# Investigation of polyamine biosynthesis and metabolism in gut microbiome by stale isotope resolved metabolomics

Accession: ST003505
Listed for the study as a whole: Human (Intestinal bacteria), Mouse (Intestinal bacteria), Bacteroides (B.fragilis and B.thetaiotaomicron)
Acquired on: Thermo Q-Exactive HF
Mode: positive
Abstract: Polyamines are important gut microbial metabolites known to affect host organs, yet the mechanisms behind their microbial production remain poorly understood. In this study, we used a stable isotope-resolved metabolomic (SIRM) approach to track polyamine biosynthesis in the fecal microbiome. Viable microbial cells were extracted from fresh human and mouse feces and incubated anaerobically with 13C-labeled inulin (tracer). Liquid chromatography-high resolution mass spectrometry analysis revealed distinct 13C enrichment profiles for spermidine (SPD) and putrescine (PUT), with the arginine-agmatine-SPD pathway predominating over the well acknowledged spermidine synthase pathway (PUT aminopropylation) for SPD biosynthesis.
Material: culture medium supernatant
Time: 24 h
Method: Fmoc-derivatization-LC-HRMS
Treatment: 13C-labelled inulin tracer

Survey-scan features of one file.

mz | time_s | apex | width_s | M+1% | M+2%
372.2011 | 346 | 8.5e5 | 7 | - | -
327.1433 | 346 | 8.2e5 | 6 | 20 | -
409.3055 | 346 | 5.5e5 | 5 | - | -
102.1280 | 347 | 1.2e6 | 3 | - | -
80.0500 | 347 | 1.1e6 | 1 | - | -
130.1549 | 347 | 5.8e5 | 4 | - | -
451.2029 | 347 | 5.7e5 | 6 | 20 | -
277.1027 | 348 | 9.0e5 | 6 | 15 | -
80.0500 | 348 | 1.1e6 | 2 | - | -
81.0704 | 349 | 2.1e6 | 4 | - | -
102.1280 | 349 | 1.2e6 | 4 | - | -
115.1119 | 349 | 1.0e6 | 8 | - | -
114.0915 | 349 | 2.8e6 | 7 | - | -
195.0803 | 349 | 1.9e6 | 6 | 16 | -
184.1151 | 349 | 1.3e6 | 5 | - | -
115.0391 | 349 | 9.6e5 | 7 | 7 | -
130.1542 | 349 | 7.9e5 | 13 | 6 | -
165.0698 | 350 | 1.2e6 | 5 | 15 | -
282.1234 | 350 | 6.5e5 | 6 | - | -
143.0394 | 350 | 6.1e5 | 44 | - | -
310.1069 | 350 | 5.0e5 | 5 | 20 | -
136.0214 | 350 | 1.7e6 | 3 | - | -
115.1119 | 350 | 1.1e6 | 8 | - | -
149.0447 | 350 | 6.9e5 | 2 | - | -
193.0647 | 350 | 4.9e5 | 5 | 14 | -
137.1323 | 350 | 8.3e5 | 17 | - | -
192.1018 | 350 | 6.3e5 | 5 | 16 | -
135.1167 | 351 | 1.2e6 | 57 | - | -
124.1121 | 351 | 5.4e5 | 5 | - | -
144.0806 | 352 | 7.3e5 | 1 | - | -
149.0447 | 352 | 6.2e5 | 2 | - | -
391.1646 | 353 | 1.5e6 | 5 | 29 | 7
268.0943 | 353 | 5.6e5 | 6 | - | -
270.1010 | 353 | 5.6e5 | 6 | 27 | 15
112.0759 | 354 | 1.5e6 | 2 | - | -
80.0501 | 354 | 1.1e6 | 2 | - | -
85.0653 | 354 | 8.4e5 | 5 | - | -
284.0440 | 354 | 2.2e6 | 7 | 14 | -
102.1280 | 354 | 1.2e6 | 4 | - | -
130.1538 | 354 | 8.7e5 | 9 | - | -
95.0859 | 354 | 6.2e5 | 19 | - | -
160.0789 | 354 | 5.8e5 | 7 | - | -
286.0507 | 355 | 1.8e6 | 6 | 26 | 13
288.0574 | 355 | 1.6e6 | 6 | 13 | 15
120.0237 | 355 | 6.3e5 | 25 | - | -
309.1328 | 355 | 6.3e5 | 6 | 23 | -
149.0448 | 355 | 6.1e5 | 5 | - | -
112.0759 | 355 | 2.7e6 | 2 | 7 | -
259.1438 | 356 | 1.1e6 | 5 | 20 | -
295.1438 | 356 | 9.3e5 | 5 | 23 | -
112.0759 | 356 | 2.5e6 | 2 | 7 | -
102.1280 | 357 | 1.2e6 | 2 | - | -
108.0527 | 357 | 9.8e5 | 9 | - | -
136.0214 | 358 | 1.6e6 | 2 | - | -
202.2163 | 358 | 1.8e6 | 5 | 13 | -
80.0500 | 358 | 1.1e6 | 3 | - | -
114.0915 | 359 | 2.7e6 | 3 | - | -
413.1395 | 359 | 1.4e6 | 5 | - | -
135.1167 | 359 | 1.1e6 | 12 | - | -
149.0447 | 359 | 6.1e5 | 3 | - | -
137.1323 | 359 | 8.5e5 | 26 | - | -
102.1280 | 359 | 1.3e6 | 4 | - | -
130.1542 | 359 | 7.4e5 | 7 | - | -
290.2686 | 360 | 1.5e6 | 5 | 17 | -
238.0859 | 360 | 1.7e6 | 5 | 18 | -
115.1119 | 360 | 1.0e6 | 3 | - | -
309.0865 | 360 | 9.0e5 | 6 | 20 | -
195.0803 | 361 | 2.5e6 | 6 | 17 | -
81.0704 | 361 | 2.1e6 | 5 | - | -
95.0859 | 361 | 6.4e5 | 21 | - | -
85.0653 | 361 | 9.0e5 | 29 | - | -
108.0527 | 362 | 9.5e5 | 3 | - | -
136.0214 | 362 | 1.7e6 | 5 | - | -
416.1585 | 362 | 1.5e6 | 5 | 5 | 10
102.1280 | 362 | 1.4e6 | 2 | - | -
80.0500 | 362 | 1.2e6 | 4 | - | -
433.1851 | 362 | 1.1e6 | 5 | - | -
130.1543 | 362 | 7.7e5 | 9 | - | -
212.1642 | 362 | 2.8e6 | 5 | 14 | -
239.1680 | 362 | 7.1e5 | 5 | - | -
149.0448 | 362 | 5.9e5 | 3 | - | -
237.1611 | 363 | 1.2e6 | 5 | - | -
230.1748 | 363 | 9.2e5 | 5 | 14 | -
262.2373 | 363 | 6.1e5 | 5 | - | -
257.1784 | 363 | 7.3e5 | 5 | 26 | 15
270.0647 | 363 | 1.5e6 | 6 | 11 | 12
410.2280 | 363 | 1.4e6 | 8 | 24 | 5
255.1716 | 363 | 1.1e6 | 5 | - | -
253.1650 | 363 | 7.8e5 | 5 | - | -
148.0699 | 363 | 6.1e5 | 7 | - | -
235.1544 | 364 | 8.3e5 | 6 | - | -
123.1169 | 364 | 6.2e5 | 365 | - | -
81.0704 | 364 | 2.0e6 | 4 | - | -
79.0548 | 364 | 1.7e6 | 4 | - | -
150.0767 | 364 | 5.3e5 | 6 | - | -
146.0633 | 364 | 9.2e5 | 7 | - | -
149.0447 | 364 | 6.4e5 | 4 | - | -
133.1010 | 364 | 5.6e5 | 65 | - | -
114.0915 | 365 | 2.8e6 | 6 | - | -
108.0527 | 365 | 8.8e5 | 3 | - | -
197.1646 | 366 | 2.1e6 | 5 | 11 | -
130.1542 | 366 | 9.8e5 | 10 | - | -
152.1432 | 366 | 1.1e6 | 5 | 13 | -
80.0500 | 368 | 1.2e6 | 5 | - | -
304.0070 | 368 | 1.9e6 | 6 | 21 | -
131.0683 | 368 | 1.8e6 | 5 | 9 | -
118.0652 | 368 | 1.0e6 | 5 | - | -
193.0962 | 368 | 8.5e5 | 6 | 11 | -
302.0003 | 368 | 7.9e5 | 6 | 26 | -
172.0755 | 368 | 6.9e5 | 5 | - | -
189.0782 | 368 | 6.7e5 | 5 | - | -
79.0548 | 369 | 1.6e6 | 4 | - | -
149.0447 | 369 | 6.3e5 | 3 | - | -
108.0527 | 369 | 8.7e5 | 5 | - | -
116.0528 | 370 | 1.7e6 | 43 | - | -
257.2219 | 370 | 6.3e5 | 5 | 20 | -
216.1955 | 371 | 1.8e6 | 5 | - | -
102.1280 | 371 | 1.4e6 | 5 | - | -
130.1544 | 371 | 9.5e5 | 5 | - | -
198.1850 | 371 | 5.6e5 | 6 | 16 | 17
80.0500 | 371 | 1.2e6 | 2 | - | -
130.1543 | 372 | 9.6e5 | 10 | 7 | -
114.0915 | 372 | 2.9e6 | 8 | - | -
211.0751 | 372 | 2.2e6 | 6 | 16 | -
81.0704 | 372 | 2.0e6 | 7 | - | -
149.0448 | 372 | 5.6e5 | 4 | - | -
104.0498 | 373 | 2.7e6 | 2 | - | -
108.0527 | 373 | 9.2e5 | 7 | - | -
136.0214 | 374 | 2.3e6 | 8 | - | -
81.0704 | 374 | 2.2e6 | 4 | - | -
88.1126 | 374 | 8.8e5 | 38 | - | -
262.0651 | 374 | 6.8e5 | 8 | 17 | -
116.0528 | 375 | 1.8e6 | 3 | - | -
135.1167 | 375 | 1.1e6 | 14 | - | -
129.1275 | 375 | 7.9e5 | 19 | - | -
136.0216 | 375 | 2.0e6 | 3 | - | -
130.1542 | 375 | 8.3e5 | 7 | - | -
292.1934 | 375 | 6.4e5 | 6 | - | -
280.0757 | 375 | 4.8e5 | 9 | - | -
264.1985 | 375 | 1.0e6 | 6 | - | -
246.1879 | 376 | 2.4e6 | 6 | - | -
105.0702 | 376 | 1.7e6 | 5 | - | -
327.2304 | 376 | 6.7e5 | 5 | - | -
149.0448 | 376 | 5.8e5 | 4 | - | -
217.1898 | 376 | 5.6e5 | 7 | - | -
245.1846 | 376 | 7.5e5 | 6 | - | -
169.1413 | 377 | 1.3e6 | 6 | - | -
80.0500 | 377 | 1.2e6 | 2 | - | -
355.2616 | 377 | 9.4e5 | 7 | - | -
102.0916 | 377 | 7.1e5 | 17 | - | -
418.1200 | 377 | 2.1e6 | 6 | - | -
417.1166 | 377 | 5.4e5 | 6 | - | -
114.0916 | 378 | 2.8e6 | 2 | - | -
119.0856 | 378 | 1.3e6 | 4 | - | -
246.0734 | 378 | 1.4e6 | 1 | - | -
242.2838 | 378 | 9.8e5 | 8 | 18 | -
81.0704 | 379 | 2.1e6 | 3 | - | -
102.1280 | 379 | 1.3e6 | 8 | - | -
80.0500 | 379 | 1.2e6 | 2 | 9 | -
192.0653 | 379 | 2.2e6 | 6 | 10 | -
136.0214 | 379 | 2.0e6 | 4 | - | -
147.0803 | 379 | 6.8e5 | 7 | - | -
130.0500 | 379 | 6.5e5 | 6 | - | -
119.0856 | 379 | 1.4e6 | 2 | 12 | -
88.0762 | 379 | 5.5e5 | 206 | - | -
321.9633 | 380 | 5.6e5 | 5 | - | -
272.0857 | 380 | 6.8e5 | 7 | 26 | -
151.1116 | 380 | 6.1e5 | 66 | - | -
104.0498 | 380 | 3.0e6 | 5 | - | -
116.0528 | 380 | 1.8e6 | 16 | - | -
91.0394 | 380 | 1.7e6 | 17 | 4 | -
115.1119 | 380 | 1.1e6 | 28 | - | -
87.0809 | 380 | 8.1e5 | 36 | - | -
274.0925 | 380 | 7.6e5 | 6 | - | -
460.1920 | 380 | 7.6e5 | 5 | 27 | -
102.1280 | 381 | 1.2e6 | 2 | - | -
129.1274 | 381 | 7.2e5 | 4 | - | -
79.0548 | 381 | 1.9e6 | 5 | - | -
83.0860 | 381 | 5.9e5 | 15 | - | -
166.1225 | 382 | 6.4e5 | 7 | 15 | -
420.1358 | 382 | 5.0e5 | 6 | - | -
81.0704 | 382 | 2.1e6 | 8 | - | -
102.1280 | 383 | 1.4e6 | 10 | - | -
149.0447 | 383 | 5.4e5 | 2 | - | -
130.1549 | 383 | 9.2e5 | 5 | 7 | -
139.1116 | 384 | 1.5e6 | 2 | - | -
149.0447 | 384 | 6.0e5 | 2 | - | -
130.1542 | 384 | 1.0e6 | 11 | - | -
114.0915 | 385 | 2.8e6 | 12 | - | -
104.0497 | 385 | 2.9e6 | 3 | - | -
95.0859 | 385 | 6.5e5 | 6 | - | -
85.0653 | 385 | 8.8e5 | 3 | - | -
91.0394 | 386 | 1.7e6 | 2 | - | -
118.0863 | 386 | 6.3e5 | 291 | - | -
404.1042 | 386 | 7.1e5 | 5 | - | -
214.0295 | 387 | 2.9e6 | 6 | - | -
104.0497 | 387 | 2.0e6 | 2 | - | -
166.0263 | 387 | 1.3e6 | 6 | - | -
136.0214 | 387 | 1.7e6 | 4 | - | -
212.0229 | 387 | 1.2e6 | 7 | - | -
215.0330 | 387 | 7.7e5 | 7 | - | -
91.0394 | 387 | 1.6e6 | 1 | - | -
164.0196 | 387 | 5.3e5 | 6 | - | -
137.1323 | 388 | 8.3e5 | 17 | - | -
80.0500 | 388 | 1.2e6 | 12 | - | -
149.0447 | 389 | 5.8e5 | 3 | - | -
91.0394 | 389 | 1.7e6 | 10 | - | -
88.1125 | 390 | 9.6e5 | 14 | - | -
130.1540 | 391 | 1.0e6 | 14 | - | -
183.0803 | 391 | 5.5e5 | 120 | - | -
148.1119 | 393 | 7.3e5 | 6 | 14 | -
166.1225 | 393 | 1.4e6 | 6 | - | -
149.0447 | 393 | 5.9e5 | 2 | - | -
80.0500 | 394 | 1.2e6 | 3 | - | -
95.0859 | 394 | 7.1e5 | 11 | - | -
104.0497 | 394 | 2.8e6 | 7 | - | -
115.1119 | 394 | 1.0e6 | 7 | - | -
149.0447 | 395 | 5.6e5 | 4 | - | -
104.0497 | 395 | 2.3e6 | 1 | - | -
116.0527 | 395 | 1.7e6 | 4 | - | -
101.0964 | 395 | 1.5e6 | 11 | - | -
85.0653 | 395 | 9.0e5 | 17 | - | -
80.0500 | 396 | 1.2e6 | 4 | - | -
446.1148 | 396 | 9.8e5 | 6 | - | -
227.1830 | 396 | 2.7e6 | 6 | - | -
245.1936 | 396 | 1.2e6 | 5 | 9 | -
88.0761 | 396 | 4.9e5 | 5 | - | -
81.0705 | 397 | 1.9e6 | 1 | - | -
266.1722 | 397 | 1.3e6 | 5 | - | -
104.0497 | 397 | 2.2e6 | 3 | - | -
262.1828 | 397 | 1.4e6 | 6 | - | -
180.1744 | 397 | 1.2e6 | 6 | - | -
198.1850 | 397 | 1.2e6 | 5 | 13 | 7
115.1118 | 397 | 1.0e6 | 1 | - | -
289.2481 | 397 | 7.7e5 | 7 | 19 | -
275.2577 | 397 | 5.2e5 | 364 | - | -
208.0965 | 398 | 8.3e5 | 7 | 12 | -
121.1012 | 398 | 7.9e5 | 63 | - | -
542.2785 | 398 | 5.3e5 | 8 | 31 | -
102.1280 | 399 | 1.3e6 | 5 | - | -
79.0548 | 399 | 1.7e6 | 16 | - | -
91.0394 | 399 | 1.6e6 | 4 | - | -
104.0497 | 399 | 1.9e6 | 1 | - | -
195.0802 | 399 | 9.2e5 | 8 | 15 | -
190.1258 | 399 | 4.8e5 | 5 | - | -
136.0214 | 400 | 1.8e6 | 24 | - | -
80.0500 | 400 | 1.2e6 | 6 | - | -
114.0915 | 400 | 2.8e6 | 8 | - | -
95.0859 | 400 | 5.8e5 | 7 | - | -
153.0185 | 400 | 1.1e6 | 5 | - | -
229.9793 | 401 | 7.9e5 | 6 | 23 | 23
151.0118 | 401 | 6.9e5 | 5 | - | -
192.1380 | 401 | 5.0e5 | 6 | - | -
231.9860 | 401 | 1.1e6 | 6 | - | -
195.1378 | 401 | 6.4e5 | 9 | - | -
216.1591 | 402 | 1.8e6 | 6 | 12 | -
207.1411 | 402 | 1.5e6 | 5 | 11 | -
170.1173 | 402 | 6.3e5 | 7 | 11 | -
102.1280 | 403 | 1.4e6 | 4 | - | -
324.1224 | 403 | 1.4e6 | 6 | 20 | -
295.0943 | 403 | 5.6e5 | 10 | - | -
234.0216 | 403 | 5.2e5 | 5 | - | -
81.0704 | 404 | 2.1e6 | 9 | - | -
299.1273 | 404 | 7.5e5 | 5 | - | -
465.1572 | 404 | 4.9e5 | 6 | - | -
79.0548 | 404 | 1.8e6 | 12 | - | -
114.0915 | 405 | 2.6e6 | 2 | - | -
111.1170 | 405 | 4.9e5 | 67 | - | -
166.1588 | 406 | 2.0e6 | 5 | 12 | -
80.0500 | 406 | 1.2e6 | 1 | - | -
212.1642 | 406 | 6.1e5 | 6 | - | -
194.1538 | 406 | 6.5e5 | 5 | 15 | -
212.1834 | 407 | 7.7e5 | 7 | - | -
80.0500 | 407 | 1.3e6 | 6 | - | -
130.1542 | 407 | 1.0e6 | 12 | - | -
357.2772 | 407 | 7.9e5 | 6 | - | -
328.2425 | 407 | 7.8e5 | 6 | - | -
81.0704 | 408 | 2.1e6 | 7 | - | -
139.1116 | 408 | 1.8e6 | 23 | 13 | -
89.0602 | 408 | 2.9e6 | 12 | - | -
193.0646 | 408 | 1.3e6 | 11 | - | -
234.0910 | 408 | 1.0e6 | 5 | - | -
170.1535 | 408 | 7.2e5 | 7 | - | -
165.0697 | 409 | 2.9e6 | 11 | 16 | -
266.2141 | 409 | 2.5e6 | 6 | - | -
171.1568 | 409 | 2.5e6 | 6 | - | -
116.0527 | 409 | 1.8e6 | 14 | - | -
169.1412 | 409 | 1.5e6 | 6 | - | -
230.1930 | 409 | 1.0e6 | 6 | - | -
304.1569 | 409 | 1.0e6 | 6 | - | -
292.0963 | 409 | 9.6e5 | 6 | 20 | -
200.1915 | 409 | 5.3e5 | 6 | - | -
247.2002 | 409 | 2.3e6 | 6 | - | -
265.2107 | 409 | 7.8e5 | 6 | - | -
355.1646 | 409 | 5.8e5 | 6 | - | -
218.2020 | 409 | 1.2e6 | 6 | - | -
190.2072 | 409 | 7.7e5 | 6 | - | -
201.1949 | 410 | 1.6e6 | 6 | - | -
102.1280 | 410 | 1.3e6 | 5 | - | -
114.0915 | 410 | 2.7e6 | 3 | - | -
160.0789 | 411 | 9.3e5 | 7 | 14 | 13
115.1119 | 411 | 1.2e6 | 27 | - | -
102.0916 | 411 | 7.2e5 | 26 | - | -
114.0915 | 412 | 2.7e6 | 3 | - | -
334.2945 | 412 | 9.1e5 | 5 | 18 | -
81.0704 | 412 | 2.1e6 | 5 | - | -
137.1323 | 412 | 9.2e5 | 16 | - | -
323.1991 | 412 | 8.5e5 | 6 | - | -
290.2685 | 412 | 2.0e6 | 5 | - | -
452.2174 | 412 | 8.4e5 | 6 | 30 | -
149.0447 | 412 | 6.7e5 | 23 | - | -
362.3259 | 413 | 2.0e6 | 6 | - | -
186.2214 | 413 | 8.1e5 | 5 | 14 | -
130.1540 | 413 | 1.1e6 | 8 | - | -
260.1672 | 413 | 8.2e5 | 5 | - | -
102.1280 | 414 | 1.4e6 | 4 | - | -
305.1691 | 414 | 1.1e6 | 6 | - | -
516.2071 | 414 | 6.2e5 | 6 | 28 | -
116.0527 | 414 | 1.7e6 | 1 | - | -
421.1098 | 414 | 6.2e5 | 5 | - | -
444.1858 | 415 | 8.2e5 | 6 | - | -
399.1280 | 415 | 6.7e5 | 5 | 23 | -
265.0702 | 415 | 6.8e5 | 5 | 18 | -
88.1125 | 415 | 1.2e6 | 37 | - | -
136.0214 | 416 | 1.7e6 | 3 | - | -
102.1280 | 416 | 1.3e6 | 2 | - | -
417.1578 | 416 | 7.4e5 | 6 | 25 | -
101.0964 | 416 | 1.6e6 | 32 | - | -
262.1828 | 416 | 1.4e6 | 6 | - | -
80.0500 | 416 | 1.2e6 | 8 | - | -
87.0445 | 416 | 6.7e5 | 47 | - | -
261.1793 | 416 | 5.6e5 | 6 | - | -
308.1881 | 416 | 1.5e6 | 6 | - | -
324.2111 | 416 | 1.2e6 | 5 | - | -
353.1952 | 417 | 7.9e5 | 7 | - | -
114.0915 | 417 | 2.8e6 | 6 | - | -
271.1540 | 417 | 1.3e6 | 6 | - | -
353.2458 | 417 | 9.2e5 | 5 | - | -
81.0704 | 417 | 2.2e6 | 3 | - | -
300.0602 | 417 | 6.8e5 | 60 | - | -
136.0214 | 418 | 1.8e6 | 3 | - | -
79.0548 | 418 | 1.7e6 | 13 | - | -
129.1274 | 418 | 8.0e5 | 39 | - | -
102.1280 | 418 | 1.3e6 | 3 | - | -
327.1908 | 419 | 1.4e6 | 7 | - | -
116.0527 | 419 | 1.8e6 | 25 | - | -
83.0860 | 419 | 6.6e5 | 55 | - | -
238.0858 | 420 | 8.6e5 | 6 | - | -
130.1543 | 421 | 1.1e6 | 12 | - | -
150.0759 | 421 | 5.7e5 | 6 | - | -
136.0214 | 421 | 1.6e6 | 3 | - | -
195.0802 | 421 | 1.4e6 | 7 | - | -
356.2142 | 421 | 1.6e6 | 6 | 14 | -
149.0447 | 421 | 5.8e5 | 2 | - | -
133.1010 | 422 | 2.1e6 | 7 | - | -
229.1331 | 422 | 1.9e6 | 5 | 19 | -
731.3962 | 422 | 1.7e6 | 5 | - | -
130.1542 | 422 | 1.1e6 | 9 | - | -
284.1642 | 422 | 7.5e5 | 6 | 24 | -
378.1961 | 422 | 6.9e5 | 8 | 22 | -
127.0754 | 422 | 1.6e6 | 3 | 10 | -
372.2374 | 422 | 1.4e6 | 7 | - | -
106.0865 | 422 | 7.4e5 | 7 | - | -
97.0651 | 422 | 5.6e5 | 269 | - | -
135.0803 | 422 | 5.2e5 | 8 | - | -
111.0806 | 422 | 1.5e6 | 7 | 12 | -
401.2721 | 422 | 9.9e5 | 7 | 16 | -
87.0445 | 423 | 2.3e6 | 2 | - | -
81.0704 | 423 | 2.3e6 | 6 | - | -
136.0214 | 423 | 1.5e6 | 1 | - | -
125.0961 | 423 | 8.1e5 | 12 | - | -
732.3997 | 423 | 7.8e5 | 5 | - | -
89.0601 | 423 | 2.9e6 | 3 | - | -
149.0959 | 423 | 2.1e6 | 7 | - | -
127.0753 | 423 | 1.5e6 | 2 | 10 | -
393.1666 | 423 | 6.9e5 | 7 | - | -
109.0650 | 423 | 6.6e5 | 6 | - | -
245.2663 | 423 | 5.7e5 | 5 | - | -
88.0761 | 423 | 5.2e5 | 55 | - | -
383.1958 | 423 | 2.0e6 | 6 | 24 | 25
337.2003 | 423 | 7.6e5 | 12 | - | -
129.0910 | 423 | 6.1e5 | 8 | - | -
137.1323 | 424 | 8.8e5 | 26 | - | -
371.2058 | 424 | 1.0e6 | 7 | 18 | -
114.0915 | 424 | 2.8e6 | 4 | - | -
81.0704 | 424 | 2.4e6 | 2 | - | -
147.0802 | 424 | 1.0e6 | 7 | - | -
328.2426 | 424 | 7.6e5 | 6 | - | -
329.2459 | 425 | 2.5e6 | 7 | - | -
324.1224 | 425 | 1.1e6 | 7 | - | -
85.0653 | 425 | 1.0e6 | 22 | - | -
87.0809 | 425 | 8.5e5 | 53 | - | -
437.1337 | 425 | 6.1e5 | 6 | - | -
236.1407 | 426 | 8.5e5 | 7 | - | -
130.1542 | 426 | 1.3e6 | 5 | - | -
139.1115 | 427 | 1.6e6 | 6 | - | -
131.1560 | 427 | 6.2e5 | 100 | - | -
122.0635 | 427 | 1.3e6 | 6 | - | -
366.1127 | 427 | 1.0e6 | 6 | 23 | -
123.0805 | 427 | 6.2e5 | 23 | - | -
